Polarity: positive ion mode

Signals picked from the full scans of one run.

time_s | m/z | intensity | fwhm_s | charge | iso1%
245 | 774.696 | 1.1e4 | 1 | 2 | 110
245 | 520.004 | 1.1e4 | 2 | - | -
245 | 679.419 | 9.4e3 | 3 | - | -
245 | 783.229 | 5.3e4 | 2 | 2 | 108
245 | 781.985 | 4.6e4 | 2 | 2 | 137
245 | 528.164 | 4.6e4 | 2 | 3 | 96
245 | 625.990 | 4.1e4 | 2 | - | -
245 | 528.989 | 4.1e4 | 2 | 3 | 92
245 | 784.719 | 3.7e4 | 2 | - | -
245 | 626.983 | 3.3e4 | 2 | 1 | 55
245 | 784.970 | 3.2e4 | 2 | - | -
245 | 527.507 | 3.1e4 | 2 | 2 | 48
245 | 525.492 | 2.8e4 | 2 | - | -
245 | 787.198 | 2.4e4 | 2 | - | -
245 | 627.183 | 2.3e4 | 1 | - | -
245 | 621.189 | 2.3e4 | 2 | - | -
245 | 525.320 | 2.2e4 | 2 | 3 | 120
245 | 526.319 | 2.2e4 | 2 | 3 | 63
245 | 529.489 | 2.1e4 | 2 | - | -
245 | 615.774 | 2.1e4 | 2 | - | -
245 | 529.817 | 2.1e4 | 2 | 3 | 126
245 | 787.452 | 2.0e4 | 2 | - | -
245 | 527.671 | 2.0e4 | 2 | 3 | 75
245 | 529.653 | 1.9e4 | 2 | 3 | 154
245 | 524.666 | 1.9e4 | 2 | - | -
245 | 634.361 | 1.8e4 | 2 | - | -
245 | 642.970 | 1.7e4 | 2 | - | -
245 | 635.364 | 1.5e4 | 1 | - | -
245 | 524.502 | 1.4e4 | 2 | - | -
245 | 785.953 | 1.4e4 | 1 | - | -
245 | 786.206 | 1.4e4 | 1 | - | -
245 | 636.361 | 1.4e4 | 2 | - | -
245 | 634.160 | 1.3e4 | 1 | - | -
245 | 786.943 | 1.3e4 | 2 | - | -
245 | 528.330 | 5.2e4 | 2 | 3 | 49
245 | 535.835 | 5.2e4 | 2 | - | -
245 | 794.235 | 4.8e4 | 2 | 2 | 141
245 | 792.994 | 4.4e4 | 2 | 2 | 154
245 | 536.327 | 4.3e4 | 2 | 2 | 56
245 | 535.011 | 3.9e4 | 2 | - | -
245 | 532.827 | 3.8e4 | 2 | 1 | 47
245 | 634.794 | 3.8e4 | 2 | - | -
245 | 795.726 | 3.7e4 | 2 | - | -
245 | 537.155 | 3.7e4 | 2 | 2 | 54
245 | 536.008 | 3.5e4 | 2 | - | -
245 | 532.658 | 3.5e4 | 2 | 3 | 81
245 | 640.590 | 3.3e4 | 2 | - | -
245 | 634.998 | 3.3e4 | 2 | - | -
245 | 641.183 | 3.0e4 | 3 | - | -
245 | 795.968 | 2.9e4 | 2 | 1 | 55
245 | 533.656 | 2.6e4 | 2 | - | -
245 | 639.794 | 2.6e4 | 2 | - | -
245 | 629.995 | 2.4e4 | 2 | - | -
245 | 632.175 | 2.4e4 | 2 | - | -
245 | 536.160 | 2.3e4 | 2 | - | -
245 | 634.596 | 2.2e4 | 1 | - | -
245 | 641.368 | 1.9e4 | 2 | - | -
245 | 643.165 | 1.7e4 | 2 | - | -
245 | 644.170 | 1.6e4 | 1 | - | -
245 | 796.710 | 1.6e4 | 1 | 2 | 86
245 | 788.981 | 1.6e4 | 2 | - | -
245 | 520.649 | 1.5e4 | 3 | - | -
245 | 641.570 | 1.4e4 | 1 | - | -
245 | 530.649 | 1.3e4 | 1 | - | -
245 | 632.760 | 1.2e4 | 1 | - | -
245 | 525.145 | 1.2e4 | 2 | - | -
245 | 255.945 | 1.1e4 | 3 | - | -
246 | 644.591 | 3.6e4 | 2 | - | -
246 | 805.994 | 3.6e4 | 2 | 2 | 70
246 | 643.804 | 3.4e4 | 2 | - | -
246 | 542.362 | 3.3e4 | 2 | - | -
246 | 539.512 | 3.1e4 | 2 | - | -
246 | 649.393 | 3.1e4 | 2 | - | -
246 | 537.323 | 3.0e4 | 2 | 3 | 66
246 | 649.973 | 2.9e4 | 2 | - | -
246 | 648.599 | 2.8e4 | 2 | - | -
246 | 544.493 | 2.7e4 | 2 | 3 | 102
246 | 532.009 | 2.6e4 | 2 | - | -
246 | 541.159 | 2.5e4 | 2 | - | -
246 | 635.988 | 2.5e4 | 1 | - | -
246 | 638.821 | 2.5e4 | 2 | - | -
246 | 809.466 | 2.4e4 | 2 | - | -
246 | 540.993 | 2.2e4 | 3 | - | -
246 | 798.462 | 2.1e4 | 2 | - | -
246 | 533.492 | 1.8e4 | 2 | 3 | 99
246 | 651.774 | 1.5e4 | 1 | - | -
246 | 641.970 | 1.5e4 | 1 | - | -
246 | 139.987 | 9.7e3 | 41 | - | -
246 | 656.215 | 5.2e4 | 2 | - | -
246 | 544.662 | 5.1e4 | 2 | 1 | 39
246 | 805.243 | 4.6e4 | 2 | 2 | 130
246 | 816.247 | 4.6e4 | 2 | 2 | 136
246 | 815.005 | 4.5e4 | 2 | 2 | 135
246 | 806.732 | 3.9e4 | 2 | - | -
246 | 540.011 | 3.6e4 | 2 | - | -
246 | 546.679 | 3.5e4 | 2 | 3 | 69
246 | 542.015 | 3.4e4 | 2 | 2 | 107
246 | 653.395 | 3.3e4 | 2 | - | -
246 | 540.334 | 3.1e4 | 1 | - | -
246 | 542.667 | 3.0e4 | 2 | - | -
246 | 817.988 | 3.0e4 | 2 | - | -
246 | 647.603 | 2.5e4 | 2 | - | -
246 | 651.973 | 2.4e4 | 1 | 1 | 66
246 | 809.212 | 2.3e4 | 2 | 2 | 77
246 | 660.780 | 2.3e4 | 2 | - | -
246 | 653.195 | 2.2e4 | 2 | - | -
246 | 652.171 | 2.1e4 | 1 | - | -
246 | 636.790 | 2.1e4 | 2 | - | -
246 | 660.580 | 2.0e4 | 2 | - | -
246 | 555.315 | 1.9e4 | 2 | - | -
246 | 636.991 | 1.7e4 | 1 | - | -
246 | 650.375 | 1.6e4 | 1 | - | -
246 | 810.992 | 1.4e4 | 1 | 2 | 101
246 | 666.011 | 5.3e4 | 2 | 1 | 56
246 | 547.338 | 5.2e4 | 2 | 3 | 90
246 | 549.687 | 5.0e4 | 2 | - | -
246 | 543.668 | 4.6e4 | 3 | 3 | 134
246 | 547.502 | 4.3e4 | 2 | - | -
246 | 552.001 | 4.0e4 | 2 | - | -
246 | 817.739 | 3.8e4 | 1 | - | -
246 | 551.830 | 3.2e4 | 1 | 3 | 131
246 | 546.516 | 3.0e4 | 2 | 2 | 82
246 | 548.163 | 2.7e4 | 2 | - | -
246 | 660.980 | 2.3e4 | 2 | - | -
246 | 658.578 | 2.3e4 | 2 | - | -
246 | 666.210 | 2.1e4 | 2 | - | -
246 | 665.219 | 2.0e4 | 2 | - | -
246 | 658.977 | 1.9e4 | 2 | - | -
246 | 820.725 | 1.8e4 | 2 | - | -
246 | 670.785 | 1.5e4 | 2 | - | -
246 | 658.378 | 1.5e4 | 2 | - | -
246 | 538.329 | 1.5e4 | 2 | - | -
246 | 819.969 | 1.3e4 | 1 | - | -
247 | 554.675 | 5.2e4 | 2 | 2 | 50
247 | 559.168 | 5.1e4 | 1 | 2 | 53
247 | 554.842 | 5.0e4 | 2 | 3 | 52
247 | 665.021 | 5.0e4 | 2 | - | -
247 | 827.256 | 4.4e4 | 2 | 2 | 135
247 | 556.685 | 4.3e4 | 2 | 3 | 159
247 | 559.334 | 4.1e4 | 1 | 3 | 65
247 | 561.525 | 3.9e4 | 2 | - | -
247 | 826.014 | 3.9e4 | 2 | 2 | 145
247 | 554.021 | 3.9e4 | 2 | 2 | 51
247 | 828.740 | 3.3e4 | 2 | - | -
247 | 555.663 | 3.3e4 | 3 | - | -
247 | 662.201 | 2.6e4 | 2 | - | -
247 | 670.218 | 2.5e4 | 2 | - | -
247 | 831.228 | 2.4e4 | 2 | 2 | 58
247 | 669.582 | 2.4e4 | 1 | - | -
247 | 667.583 | 2.4e4 | 2 | - | -
247 | 547.159 | 2.3e4 | 2 | - | -
247 | 553.166 | 2.3e4 | 2 | 2 | 80
247 | 828.985 | 2.2e4 | 2 | 1 | 59
247 | 831.479 | 2.2e4 | 2 | - | -
247 | 667.783 | 2.1e4 | 2 | - | -
247 | 669.783 | 2.1e4 | 2 | - | -
247 | 556.019 | 1.8e4 | 2 | - | -
247 | 548.019 | 1.8e4 | 1 | - | -
247 | 673.825 | 5.3e4 | 2 | - | -
247 | 673.221 | 4.9e4 | 2 | - | -
247 | 564.028 | 4.9e4 | 2 | 3 | 105
247 | 675.210 | 4.6e4 | 2 | - | -
247 | 555.671 | 4.4e4 | 3 | - | -
247 | 838.262 | 4.1e4 | 2 | 2 | 135
247 | 574.174 | 3.8e4 | 2 | 2 | 53
247 | 839.750 | 3.2e4 | 2 | - | -
247 | 670.013 | 3.0e4 | 1 | - | -
247 | 562.522 | 2.8e4 | 2 | - | -
247 | 563.175 | 2.8e4 | 2 | - | -
247 | 676.388 | 2.6e4 | 2 | 1 | 57
247 | 842.485 | 2.6e4 | 2 | - | -
247 | 560.165 | 2.5e4 | 2 | - | -
247 | 679.813 | 2.4e4 | 2 | - | -
247 | 667.382 | 2.4e4 | 2 | - | -
247 | 671.005 | 2.2e4 | 2 | - | -
247 | 678.587 | 1.8e4 | 2 | - | -
247 | 563.668 | 1.8e4 | 1 | - | -
247 | 567.323 | 1.8e4 | 1 | - | -
247 | 683.621 | 5.1e4 | 2 | - | -
247 | 569.681 | 5.0e4 | 2 | 2 | 58
247 | 573.518 | 4.8e4 | 2 | 3 | 59
247 | 682.631 | 4.7e4 | 2 | - | -
247 | 682.029 | 4.0e4 | 2 | - | -
247 | 849.269 | 4.0e4 | 2 | 2 | 164
247 | 573.679 | 3.5e4 | 2 | 3 | 136
247 | 848.029 | 3.5e4 | 1 | 1 | 52
247 | 837.017 | 3.3e4 | 2 | - | -
247 | 850.758 | 3.2e4 | 2 | - | -
247 | 562.010 | 3.1e4 | 2 | - | -
247 | 564.679 | 3.0e4 | 3 | - | -
247 | 684.615 | 2.9e4 | 2 | - | -
247 | 568.529 | 2.9e4 | 2 | 2 | 106
247 | 675.811 | 2.8e4 | 2 | - | -
247 | 569.172 | 2.7e4 | 2 | - | -
247 | 575.178 | 2.5e4 | 2 | 2 | 75
247 | 851.012 | 2.3e4 | 2 | - | -
247 | 682.830 | 2.3e4 | 2 | - | -
247 | 853.490 | 2.1e4 | 1 | - | -
247 | 853.241 | 1.8e4 | 2 | - | -
247 | 577.328 | 1.8e4 | 2 | - | -
247 | 680.015 | 1.7e4 | 1 | - | -
247 | 676.185 | 1.7e4 | 1 | - | -
247 | 685.394 | 1.6e4 | 2 | - | -
247 | 767.469 | 1.3e4 | 5 | - | -
248 | 578.703 | 5.0e4 | 2 | 2 | 97
248 | 569.518 | 5.0e4 | 1 | - | -
248 | 693.218 | 4.8e4 | 2 | - | -
248 | 580.855 | 4.6e4 | 2 | - | -
248 | 576.684 | 4.1e4 | 2 | 3 | 102
248 | 571.361 | 4.1e4 | 2 | - | -
248 | 577.679 | 3.9e4 | 2 | - | -
248 | 691.440 | 3.9e4 | 2 | - | -
248 | 859.030 | 3.3e4 | 2 | - | -
248 | 860.275 | 3.2e4 | 2 | 2 | 142
248 | 570.345 | 3.2e4 | 1 | - | -
248 | 687.623 | 3.0e4 | 1 | - | -
248 | 581.036 | 2.5e4 | 2 | - | -
248 | 864.497 | 2.2e4 | 1 | - | -
248 | 221.138 | 1.9e4 | 9 | - | -
248 | 243.152 | 1.8e4 | 5 | - | -
248 | 695.999 | 1.7e4 | 2 | - | -
248 | 265.163 | 1.7e4 | 8 | - | -
248 | 663.205 | 1.2e4 | 2 | - | -
248 | 701.822 | 5.4e4 | 3 | - | -
248 | 860.524 | 5.4e4 | 3 | 2 | 57
248 | 576.855 | 5.3e4 | 1 | - | -
248 | 581.349 | 4.9e4 | 2 | - | -
248 | 583.540 | 4.8e4 | 2 | 1 | 57
248 | 702.026 | 4.8e4 | 2 | - | -
248 | 581.179 | 4.6e4 | 2 | 3 | 73
248 | 701.234 | 4.5e4 | 2 | - | -
248 | 690.833 | 4.5e4 | 2 | - | -
248 | 700.239 | 4.1e4 | 3 | - | -
248 | 584.025 | 3.7e4 | 2 | 3 | 94
248 | 591.186 | 3.2e4 | 1 | - | -
248 | 870.036 | 3.1e4 | 2 | - | -
248 | 696.432 | 3.1e4 | 2 | - | -
248 | 872.767 | 2.7e4 | 2 | - | -
248 | 582.688 | 2.6e4 | 2 | 2 | 114
248 | 701.429 | 2.6e4 | 2 | - | -
248 | 590.190 | 2.1e4 | 2 | - | -
248 | 697.427 | 2.1e4 | 2 | - | -
248 | 702.606 | 2.0e4 | 2 | - | -
248 | 861.513 | 2.0e4 | 1 | - | -
248 | 584.683 | 2.0e4 | 2 | 3 | 169
248 | 582.329 | 1.9e4 | 2 | - | -
248 | 705.003 | 1.8e4 | 1 | - | -
248 | 702.406 | 1.6e4 | 2 | - | -
248 | 503.308 | 1.5e4 | 2 | - | -
248 | 710.631 | 5.4e4 | 2 | - | -
248 | 591.695 | 5.4e4 | 1 | - | -
248 | 881.296 | 5.1e4 | 2 | 2 | 65
248 | 871.529 | 4.8e4 | 2 | 2 | 63
248 | 590.699 | 4.8e4 | 2 | - | -
248 | 710.831 | 4.5e4 | 2 | - | -
248 | 710.038 | 4.2e4 | 2 | - | -
248 | 598.203 | 4.2e4 | 2 | - | -
248 | 591.045 | 3.4e4 | 2 | 1 | 41
248 | 871.279 | 3.3e4 | 2 | 2 | 150
248 | 598.862 | 3.2e4 | 3 | 3 | 105
248 | 597.193 | 3.2e4 | 2 | - | -
248 | 583.362 | 2.9e4 | 2 | - | -
248 | 881.042 | 2.2e4 | 2 | - | -
248 | 883.773 | 2.1e4 | 2 | - | -
248 | 582.537 | 1.9e4 | 2 | - | -
248 | 723.438 | 1.6e4 | 4 | - | -
248 | 133.085 | 1.2e4 | 6 | - | -
248 | 709.436 | 5.4e4 | 2 | 1 | 63
248 | 596.191 | 5.1e4 | 2 | 2 | 38
248 | 881.547 | 4.7e4 | 2 | - | -
248 | 598.047 | 4.4e4 | 2 | 2 | 47
248 | 719.635 | 4.2e4 | 2 | - | -
248 | 882.533 | 4.1e4 | 2 | 2 | 69
248 | 593.376 | 4.1e4 | 2 | 2 | 106
248 | 709.045 | 3.9e4 | 2 | - | -
248 | 893.547 | 3.8e4 | 2 | - | -
248 | 718.844 | 3.8e4 | 2 | - | -
248 | 708.444 | 3.6e4 | 2 | - | -
248 | 588.523 | 3.5e4 | 2 | 3 | 86
248 | 603.047 | 3.4e4 | 2 | - | -
248 | 594.865 | 2.9e4 | 2 | - | -
248 | 592.188 | 2.8e4 | 2 | 2 | 84
248 | 711.031 | 2.5e4 | 2 | - | -
248 | 590.545 | 2.4e4 | 2 | - | -
248 | 599.344 | 2.2e4 | 2 | - | -
248 | 711.409 | 2.1e4 | 1 | - | -
248 | 592.361 | 2.0e4 | 2 | 3 | 120
248 | 596.841 | 2.0e4 | 2 | - | -
248 | 599.864 | 1.9e4 | 2 | - | -
248 | 593.188 | 1.9e4 | 1 | - | -
248 | 723.448 | 1.7e4 | 4 | - | -
248 | 177.113 | 1.6e4 | 8 | - | -
248 | 309.190 | 1.2e4 | 3 | - | -
249 | 727.446 | 5.4e4 | 2 | 1 | 71
249 | 718.242 | 5.2e4 | 2 | - | -
249 | 600.712 | 4.8e4 | 2 | 2 | 116
249 | 606.206 | 4.7e4 | 2 | - | -
249 | 719.434 | 4.6e4 | 2 | - | -
249 | 892.556 | 4.5e4 | 2 | - | -
249 | 605.552 | 4.5e4 | 2 | - | -
249 | 602.868 | 4.4e4 | 2 | - | -
249 | 904.549 | 4.3e4 | 2 | - | -
249 | 598.692 | 4.2e4 | 3 | 2 | 80
249 | 892.299 | 4.2e4 | 2 | 2 | 71
249 | 599.695 | 3.9e4 | 3 | - | -
249 | 603.529 | 3.6e4 | 2 | 1 | 45
249 | 903.558 | 3.6e4 | 2 | - | -
249 | 717.848 | 3.5e4 | 2 | - | -
249 | 726.052 | 2.9e4 | 2 | - | -
249 | 717.246 | 2.9e4 | 2 | - | -
249 | 600.045 | 2.8e4 | 2 | - | -
249 | 613.200 | 2.8e4 | 2 | 3 | 123
249 | 613.351 | 2.5e4 | 1 | - | -
249 | 604.192 | 2.5e4 | 2 | - | -
249 | 719.833 | 2.2e4 | 2 | - | -
249 | 718.050 | 1.6e4 | 2 | - | -
249 | 604.344 | 1.5e4 | 1 | - | -
249 | 767.462 | 1.1e4 | 1 | - | -
249 | 736.250 | 5.3e4 | 2 | 1 | 60
249 | 610.205 | 5.2e4 | 2 | 2 | 93
249 | 735.063 | 5.1e4 | 2 | - | -
249 | 726.454 | 5.1e4 | 2 | - | -
249 | 735.260 | 4.6e4 | 2 | - | -
249 | 903.308 | 4.3e4 | 2 | 2 | 68
249 | 613.706 | 4.2e4 | 3 | 1 | 49
249 | 612.713 | 4.0e4 | 2 | 3 | 89
249 | 613.554 | 3.9e4 | 2 | - | -
249 | 727.048 | 3.9e4 | 2 | - | -
249 | 727.647 | 3.8e4 | 2 | 1 | 46
249 | 736.452 | 3.8e4 | 3 | 1 | 46
249 | 904.800 | 3.7e4 | 2 | - | -
249 | 728.240 | 3.6e4 | 2 | - | -
249 | 726.656 | 3.4e4 | 2 | - | -
249 | 612.877 | 3.3e4 | 2 | - | -
249 | 615.889 | 3.3e4 | 2 | - | -
249 | 606.549 | 3.2e4 | 1 | - | -
249 | 605.378 | 3.0e4 | 2 | 3 | 117
249 | 728.038 | 2.9e4 | 2 | - | -
249 | 610.536 | 2.8e4 | 2 | - | -
249 | 607.194 | 2.7e4 | 2 | - | -
249 | 605.202 | 2.4e4 | 2 | - | -
249 | 531.757 | 2.4e4 | 2 | - | -
249 | 619.703 | 2.0e4 | 2 | - | -
249 | 525.463 | 1.4e4 | 1 | - | -
249 | 736.050 | 5.4e4 | 2 | 1 | 62
249 | 744.856 | 5.4e4 | 2 | 1 | 61
249 | 617.544 | 4.1e4 | 2 | 2 | 80
249 | 735.854 | 3.8e4 | 2 | 1 | 58
249 | 618.202 | 3.7e4 | 2 | - | -
249 | 914.315 | 3.7e4 | 2 | 2 | 68
249 | 914.564 | 3.4e4 | 2 | - | -
249 | 620.712 | 3.4e4 | 2 | 2 | 94
249 | 915.553 | 2.8e4 | 2 | 1 | 47
249 | 735.459 | 2.6e4 | 1 | - | -
249 | 531.608 | 2.5e4 | 1 | - | -
249 | 611.699 | 2.2e4 | 2 | - | -
249 | 538.605 | 2.2e4 | 2 | - | -
249 | 915.304 | 2.2e4 | 2 | 2 | 148
249 | 926.312 | 2.1e4 | 1 | 2 | 153
249 | 745.456 | 1.9e4 | 1 | - | -
249 | 614.373 | 1.8e4 | 2 | 3 | 111
249 | 531.470 | 1.6e4 | 1 | - | -
249 | 619.059 | 1.6e4 | 1 | - | -
250 | 745.058 | 5.0e4 | 2 | - | -
250 | 743.861 | 4.1e4 | 2 | - | -
250 | 622.725 | 4.0e4 | 2 | 2 | 104
250 | 630.070 | 3.8e4 | 2 | 3 | 142
250 | 620.059 | 3.5e4 | 2 | - | -
250 | 628.217 | 3.4e4 | 2 | - | -
250 | 627.566 | 3.3e4 | 2 | - | -
250 | 925.327 | 3.2e4 | 2 | - | -
250 | 753.461 | 3.2e4 | 2 | - | -
250 | 537.901 | 3.2e4 | 2 | - | -
250 | 620.878 | 3.2e4 | 2 | 3 | 100
250 | 925.571 | 3.2e4 | 2 | - | -
250 | 936.331 | 3.2e4 | 2 | 2 | 65
250 | 744.265 | 3.1e4 | 2 | - | -
250 | 543.630 | 3.1e4 | 2 | - | -
250 | 745.257 | 3.0e4 | 2 | - | -
250 | 926.560 | 3.0e4 | 2 | 2 | 60
250 | 634.720 | 3.0e4 | 2 | 2 | 73
250 | 543.484 | 2.7e4 | 2 | - | -
250 | 621.708 | 2.7e4 | 2 | - | -
250 | 544.900 | 2.7e4 | 2 | - | -
250 | 538.045 | 2.6e4 | 2 | - | -
250 | 754.654 | 2.5e4 | 2 | - | -
250 | 752.467 | 2.4e4 | 2 | - | -
250 | 543.775 | 2.3e4 | 2 | - | -
250 | 537.191 | 2.2e4 | 2 | - | -
250 | 628.564 | 2.2e4 | 2 | - | -
250 | 541.761 | 2.1e4 | 2 | - | -
250 | 538.757 | 2.1e4 | 2 | - | -
250 | 625.376 | 2.0e4 | 1 | 3 | 120
250 | 534.759 | 2.0e4 | 2 | - | -
250 | 537.757 | 2.0e4 | 2 | - | -
250 | 746.251 | 1.9e4 | 1 | - | -
250 | 745.659 | 1.9e4 | 2 | - | -
250 | 626.208 | 1.8e4 | 2 | 2 | 108
250 | 537.333 | 1.7e4 | 1 | - | -
250 | 534.906 | 1.5e4 | 1 | - | -
